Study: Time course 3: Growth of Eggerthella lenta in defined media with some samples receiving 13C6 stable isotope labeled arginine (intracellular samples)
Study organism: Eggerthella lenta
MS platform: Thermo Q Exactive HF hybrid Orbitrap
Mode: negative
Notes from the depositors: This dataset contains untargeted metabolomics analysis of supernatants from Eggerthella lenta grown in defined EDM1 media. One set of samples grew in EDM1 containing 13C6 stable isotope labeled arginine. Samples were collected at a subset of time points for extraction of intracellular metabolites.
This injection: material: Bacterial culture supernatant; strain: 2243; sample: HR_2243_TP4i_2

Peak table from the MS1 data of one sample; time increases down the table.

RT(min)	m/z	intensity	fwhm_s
7.61	100.9526	8.3e4	8
7.61	73.0295	5.4e4	43
7.61	112.9804	2.9e4	3
7.61	165.0557	2.7e4	93
7.61	320.8910	2.6e4	4
7.61	128.0620	1.9e4	26
7.61	132.0303	1.8e4	34
7.61	374.9070	1.8e4	5
7.62	316.0417	3.7e4	4
7.62	248.0542	3.4e4	7
7.62	126.0309	1.6e4	9
7.65	113.0075	1.2e5	6
7.65	723.9675	1.4e4	4
7.66	89.0245	1.7e5	15
7.66	622.8925	3.1e4	4
7.66	657.3876	1.4e4	4
7.66	894.8424	1.4e4	4
7.68	656.8864	2.0e5	6
7.68	724.8739	1.5e5	5
7.68	690.8802	5.1e4	4
7.68	90.9882	4.5e4	3
7.68	758.8676	4.4e4	4
7.68	116.9966	2.7e4	4
7.68	826.8549	2.5e4	4
7.68	691.3813	1.6e4	5
7.68	793.3632	1.4e4	4
7.68	117.0242	1.4e4	5
7.69	102.0197	2.0e5	6
7.69	192.0667	1.8e5	92
7.69	129.9363	1.6e5	14
7.69	215.9970	1.1e5	4
7.69	189.0599	7.3e4	10
7.69	792.8616	7.1e4	6
7.69	172.0073	6.6e4	5
7.69	860.8491	4.0e4	5
7.69	91.0204	3.9e4	5
7.69	228.0702	3.2e4	24
7.69	131.0350	3.0e4	22
7.69	289.9570	2.8e4	7
7.69	117.0434	2.0e4	12
7.69	84.9908	2.0e4	7
7.69	216.9971	1.9e4	4
7.69	156.0304	1.6e4	38
7.69	271.0155	1.6e4	6
7.69	92.0254	1.6e4	9
7.69	221.1160	1.5e4	4
7.69	306.9998	1.4e4	4
7.70	130.0510	1.7e5	10
7.70	188.0565	1.2e5	9
7.70	171.9318	6.0e4	21
7.70	146.0459	5.0e4	43
7.70	260.9942	3.3e4	4
7.70	222.1192	3.2e4	9
7.70	184.0592	2.1e4	7
7.70	184.8898	2.1e4	11
7.70	187.0725	2.0e4	6
7.70	196.0229	2.0e4	6
7.70	286.9575	1.9e4	6
7.70	130.9365	1.9e4	24
7.70	91.0003	1.8e4	6
7.70	478.8492	1.5e4	11
7.70	291.9592	1.5e4	5
7.71	114.0561	6.1e4	12
7.71	330.0522	3.8e4	4
7.71	332.0680	3.5e4	4
7.71	378.0735	3.0e4	5
7.71	287.9562	1.7e4	6
7.71	119.0728	1.6e4	4
7.72	198.9943	5.6e4	6
7.72	376.0578	5.5e4	4
7.72	181.0718	3.6e4	5
7.72	374.0425	2.5e4	3
7.72	328.0366	2.2e4	2
7.72	103.9203	2.0e4	5
7.72	283.9583	1.9e4	6
7.72	445.1161	1.9e4	3
7.72	117.0557	1.8e4	23
7.72	468.8972	1.7e4	9
7.72	536.8849	1.5e4	12
7.74	90.9987	1.6e4	6
7.75	115.8973	8.8e4	5
7.75	90.9875	5.4e4	5
7.75	410.8613	2.3e4	9
7.76	118.0510	1.4e5	7
7.76	174.9263	1.3e5	21
7.76	462.8789	4.8e4	8
7.76	320.8910	3.1e4	11
7.76	342.8735	2.8e4	9
7.76	333.9384	2.4e4	10
7.76	189.9212	1.7e4	7
7.76	158.0459	1.5e4	14
7.76	101.9415	1.5e4	13
7.77	394.8910	1.2e5	9
7.77	326.9036	1.0e5	27
7.77	115.9446	7.5e4	7
7.77	115.9157	3.7e4	7
7.77	306.9194	2.2e4	10
7.77	530.8665	1.9e4	6
7.77	238.9319	1.7e4	14
7.77	322.9142	1.7e4	9
7.77	265.9507	1.6e4	7
7.77	236.9530	1.6e4	24
7.77	98.9069	1.6e4	19
7.78	89.0245	2.1e5	4
7.78	102.0197	1.7e5	24
7.78	197.9632	5.8e4	26
7.78	328.9039	2.7e4	18
7.78	252.9036	2.1e4	23
7.78	189.9318	1.8e4	34
7.80	254.9268	1.7e4	21
7.80	264.9347	1.6e4	19
7.82	90.9879	5.0e4	8
7.82	102.9488	3.9e4	6
7.82	396.8918	1.9e4	12
7.83	175.0183	1.3e5	4
7.83	118.9242	8.7e4	27
7.83	100.9530	4.5e4	7
7.83	367.9069	1.9e4	26
7.83	147.9470	1.4e4	19
7.84	184.9160	6.7e4	26
7.84	116.9526	3.0e4	6
7.84	259.9962	2.7e4	5
7.84	192.9114	2.2e4	24
7.84	191.9323	1.9e4	20
7.84	164.8976	1.7e4	17
7.84	243.0059	1.6e4	4
7.86	118.0510	1.6e5	8
7.86	116.9334	1.5e4	16
7.88	136.9098	1.5e4	23
7.89	100.9518	5.1e4	6
7.89	102.9569	4.9e4	25
7.89	113.0072	2.4e4	6
7.90	163.8975	1.3e5	25
7.90	114.9341	9.9e4	21
7.90	192.9288	6.4e4	26
7.90	229.9011	5.1e4	21
7.90	256.8465	2.6e4	22
7.90	260.9163	2.6e4	24
7.90	207.9312	2.5e4	34
7.90	275.8799	2.1e4	23
7.90	183.9344	1.6e4	18
7.90	244.8488	1.4e4	19
7.90	174.8872	1.4e4	21
7.91	111.0200	1.3e5	24
7.91	223.9087	1.1e5	27
7.91	258.9160	8.1e4	26
7.91	312.8364	5.6e4	17
7.91	165.8944	4.5e4	25
7.91	200.8590	3.1e4	19
7.91	100.9298	2.0e4	14
7.91	146.9326	1.7e4	25
7.91	275.9063	1.4e4	23
7.93	100.9148	6.0e4	19
7.93	238.1142	4.9e4	4
7.93	102.9488	3.9e4	21
7.93	132.9002	2.9e4	19
7.93	196.9032	2.0e4	12
7.93	159.9392	1.8e4	22
7.93	267.8482	1.7e4	17
7.93	229.8745	1.4e4	23
7.94	146.9686	1.8e4	4
7.95	199.9694	5.8e4	3
7.95	194.9243	2.7e4	26
7.95	239.9033	2.5e4	24
7.95	225.8975	1.8e4	24
7.95	155.8657	1.5e4	15
7.96	119.9076	4.1e4	24
7.97	118.0510	1.7e5	6
7.97	137.8919	1.9e4	21
7.97	169.8341	1.5e4	3
7.97	121.9047	1.5e4	19
7.99	136.8917	1.3e5	20
7.99	195.9059	6.9e4	25
7.99	201.9062	6.4e4	22
7.99	160.9356	6.1e4	24
7.99	134.8652	5.7e4	25
7.99	335.8914	4.9e4	23
7.99	199.8511	3.2e4	21
7.99	325.8625	2.1e4	17
7.99	224.9087	2.0e4	25
7.99	408.8237	1.9e4	18
7.99	185.9114	1.6e4	12
7.99	215.8687	1.5e4	22
7.99	182.8967	1.5e4	22
7.99	472.8343	1.4e4	20
8.00	119.9470	6.6e4	24
8.00	180.8997	4.2e4	23
8.00	386.8418	2.1e4	21
8.00	148.9702	1.9e4	23
8.01	135.8948	5.4e4	19
8.01	121.9440	2.2e4	28
8.01	206.9059	1.6e4	14
8.01	187.1088	1.4e4	6
8.02	177.9032	1.1e5	26
8.02	273.8913	8.3e4	24
8.02	216.8539	4.5e4	52
8.02	100.9531	3.8e4	11
8.02	285.9088	3.0e4	25
8.02	289.0591	2.3e4	3
8.02	148.9188	2.0e4	28
